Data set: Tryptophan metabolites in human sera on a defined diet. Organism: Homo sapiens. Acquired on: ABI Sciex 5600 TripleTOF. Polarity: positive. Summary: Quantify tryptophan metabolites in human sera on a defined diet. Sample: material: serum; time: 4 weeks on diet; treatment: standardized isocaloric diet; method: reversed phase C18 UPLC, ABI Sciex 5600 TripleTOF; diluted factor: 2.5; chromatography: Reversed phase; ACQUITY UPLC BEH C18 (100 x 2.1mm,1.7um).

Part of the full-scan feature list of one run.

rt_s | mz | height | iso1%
244 | 193.143 | 1.0e2 | -
244 | 99.957 | 1.0e2 | -
244 | 241.136 | 9.9e1 | -
244 | 187.980 | 7.4e1 | -
244 | 185.113 | 7.2e1 | -
244 | 138.001 | 6.6e1 | -
244 | 227.967 | 6.4e1 | -
244 | 223.124 | 6.3e1 | -
244 | 84.951 | 5.9e1 | -
246 | 187.116 | 1.3e3 | -
246 | 95.093 | 7.2e2 | -
246 | 137.073 | 5.3e2 | -
246 | 141.106 | 5.0e2 | -
246 | 105.079 | 3.4e2 | -
246 | 109.074 | 2.9e2 | -
246 | 81.076 | 2.4e2 | -
246 | 138.069 | 2.2e2 | -
246 | 69.998 | 1.8e2 | -
246 | 127.088 | 1.7e2 | -
246 | 79.060 | 1.6e2 | -
246 | 144.080 | 1.5e2 | -
246 | 197.103 | 1.3e2 | -
246 | 97.073 | 1.0e2 | -
246 | 184.116 | 8.1e1 | -
246 | 72.086 | 7.8e1 | -
246 | 255.262 | 5.8e1 | -
249 | 87.051 | 7.5e1 | -
251 | 171.166 | 2.0e2 | -
251 | 258.128 | 1.4e2 | -
251 | 221.181 | 8.1e1 | -
251 | 147.966 | 6.2e1 | -
253 | 197.934 | 1.0e2 | -
253 | 303.921 | 1.0e2 | -
253 | 211.122 | 9.0e1 | -
255 | 153.106 | 3.2e2 | -
258 | 328.273 | 3.9e2 | -
258 | 135.094 | 1.4e2 | -
258 | 270.921 | 1.3e2 | -
260 | 128.119 | 1.2e3 | -
260 | 138.105 | 7.3e2 | -
260 | 111.090 | 6.2e2 | -
260 | 174.132 | 3.9e2 | 22
260 | 173.098 | 3.4e2 | -
260 | 217.887 | 9.2e1 | -
262 | 353.360 | 8.2e2 | -
262 | 113.973 | 7.4e2 | -
262 | 97.974 | 6.2e2 | -
262 | 141.973 | 6.0e2 | -
262 | 128.963 | 6.0e2 | -
262 | 465.504 | 4.3e2 | -
262 | 127.051 | 3.6e2 | -
262 | 341.137 | 3.4e2 | -
262 | 313.182 | 3.1e2 | -
262 | 141.002 | 2.8e2 | -
262 | 185.115 | 2.7e2 | -
262 | 175.995 | 2.7e2 | -
262 | 139.021 | 2.7e2 | -
262 | 335.167 | 2.6e2 | -
262 | 243.912 | 2.4e2 | -
262 | 172.996 | 2.3e2 | -
262 | 144.081 | 2.0e2 | -
262 | 141.082 | 1.8e2 | -
262 | 73.950 | 1.7e2 | -
262 | 116.081 | 1.7e2 | -
262 | 167.098 | 1.7e2 | -
262 | 94.073 | 1.6e2 | -
262 | 112.087 | 1.6e2 | -
262 | 162.014 | 1.5e2 | -
262 | 371.361 | 1.4e2 | -
262 | 245.884 | 1.4e2 | -
262 | 111.973 | 1.4e2 | -
262 | 188.088 | 1.3e2 | -
262 | 139.052 | 1.3e2 | -
262 | 104.079 | 1.2e2 | -
262 | 168.121 | 1.0e2 | -
262 | 230.127 | 9.7e1 | -
262 | 135.940 | 9.6e1 | -
262 | 143.007 | 8.8e1 | -
262 | 82.020 | 8.7e1 | -
262 | 246.048 | 8.6e1 | -
262 | 91.513 | 7.9e1 | -
262 | 119.968 | 7.5e1 | -
265 | 126.067 | 4.1e2 | -
265 | 97.109 | 9.3e1 | -
265 | 113.116 | 9.3e1 | -
265 | 201.030 | 8.2e1 | -
265 | 133.041 | 6.4e1 | -
265 | 83.946 | 5.7e1 | -
267 | 128.983 | 2.0e2 | -
267 | 131.130 | 1.3e2 | -
267 | 180.121 | 1.1e2 | -
267 | 182.982 | 1.1e2 | -
267 | 121.112 | 9.1e1 | -
269 | 137.109 | 3.5e2 | -
269 | 69.999 | 2.1e2 | -
269 | 143.120 | 1.7e2 | -
269 | 216.149 | 1.2e2 | -
274 | 180.119 | 1.0e3 | -
274 | 95.093 | 7.3e2 | -
274 | 158.134 | 6.6e2 | -
274 | 141.104 | 5.7e2 | -
274 | 213.134 | 3.6e2 | -
274 | 119.097 | 1.4e2 | -
274 | 129.984 | 8.7e1 | -
274 | 235.124 | 6.2e1 | -
276 | 219.199 | 3.3e2 | -
276 | 172.114 | 2.2e2 | -
276 | 93.077 | 1.8e2 | -
276 | 163.130 | 1.7e2 | -
276 | 139.124 | 1.7e2 | -
276 | 147.129 | 1.5e2 | -
276 | 99.958 | 1.4e2 | -
276 | 110.018 | 1.4e2 | -
276 | 118.949 | 1.3e2 | -
276 | 111.090 | 1.2e2 | -
276 | 195.141 | 1.1e2 | -
276 | 290.895 | 1.1e2 | -
276 | 114.065 | 1.1e2 | -
276 | 96.053 | 1.1e2 | -
276 | 113.043 | 1.1e2 | -
276 | 170.134 | 1.0e2 | -
276 | 218.952 | 8.1e1 | -
276 | 85.001 | 7.5e1 | -
276 | 151.937 | 7.2e1 | -
276 | 177.074 | 7.2e1 | -
276 | 159.130 | 6.8e1 | -
276 | 213.947 | 6.7e1 | -
276 | 293.889 | 6.2e1 | -
278 | 125.073 | 1.1e2 | -
278 | 97.073 | 6.3e1 | -
281 | 253.134 | 9.7e2 | -
281 | 171.119 | 7.7e2 | -
281 | 195.123 | 6.6e2 | -
281 | 153.107 | 6.4e2 | -
281 | 193.106 | 2.4e2 | -
281 | 56.968 | 2.0e2 | -
281 | 270.309 | 1.6e2 | -
281 | 107.095 | 1.4e2 | -
281 | 116.118 | 1.4e2 | -
281 | 135.092 | 1.2e2 | -
281 | 75.950 | 8.9e1 | -
281 | 146.948 | 7.0e1 | -
283 | 126.103 | 9.4e1 | -
285 | 180.085 | 1.2e3 | -
285 | 331.250 | 4.1e2 | -
285 | 223.155 | 3.4e2 | -
285 | 351.350 | 2.6e2 | -
285 | 132.975 | 2.1e2 | -
285 | 464.495 | 1.6e2 | -
285 | 161.113 | 1.5e2 | -
285 | 327.120 | 1.5e2 | -
285 | 182.104 | 1.5e2 | -
285 | 167.121 | 1.3e2 | -
285 | 206.111 | 1.2e2 | -
285 | 219.923 | 1.2e2 | -
285 | 100.940 | 1.1e2 | -
285 | 127.089 | 7.3e1 | -
285 | 202.973 | 6.9e1 | -
288 | 141.105 | 6.4e2 | -
288 | 72.942 | 3.1e2 | -
288 | 209.139 | 2.4e2 | -
288 | 70.996 | 1.9e2 | -
288 | 85.035 | 1.8e2 | -
288 | 236.194 | 1.5e2 | -
288 | 85.948 | 1.1e2 | -
288 | 133.942 | 6.6e1 | -
288 | 163.092 | 5.9e1 | -
290 | 144.116 | 9.8e2 | 12
290 | 245.165 | 7.9e2 | -
290 | 391.333 | 5.5e2 | -
290 | 465.508 | 4.5e2 | -
290 | 140.082 | 4.5e2 | -
290 | 149.107 | 3.9e2 | -
290 | 145.064 | 3.9e2 | -
290 | 212.152 | 3.9e2 | -
290 | 220.205 | 3.7e2 | -
290 | 94.973 | 3.3e2 | -
290 | 358.246 | 3.2e2 | -
290 | 145.969 | 3.1e2 | -
290 | 225.283 | 2.9e2 | -
290 | 165.108 | 2.7e2 | -
290 | 203.075 | 2.6e2 | -
290 | 271.294 | 2.3e2 | -
290 | 137.075 | 2.2e2 | -
290 | 158.096 | 2.2e2 | -
290 | 259.145 | 2.1e2 | -
290 | 185.946 | 2.1e2 | -
290 | 182.981 | 2.1e2 | -
290 | 258.917 | 1.8e2 | -
290 | 144.080 | 1.8e2 | -
290 | 167.126 | 1.7e2 | -
290 | 225.938 | 1.7e2 | -
290 | 181.952 | 1.4e2 | -
290 | 185.102 | 1.4e2 | -
290 | 102.100 | 1.3e2 | -
290 | 239.263 | 1.2e2 | -
290 | 138.000 | 1.1e2 | -
290 | 223.088 | 8.5e1 | -
290 | 116.938 | 8.2e1 | -
295 | 91.062 | 3.2e2 | -
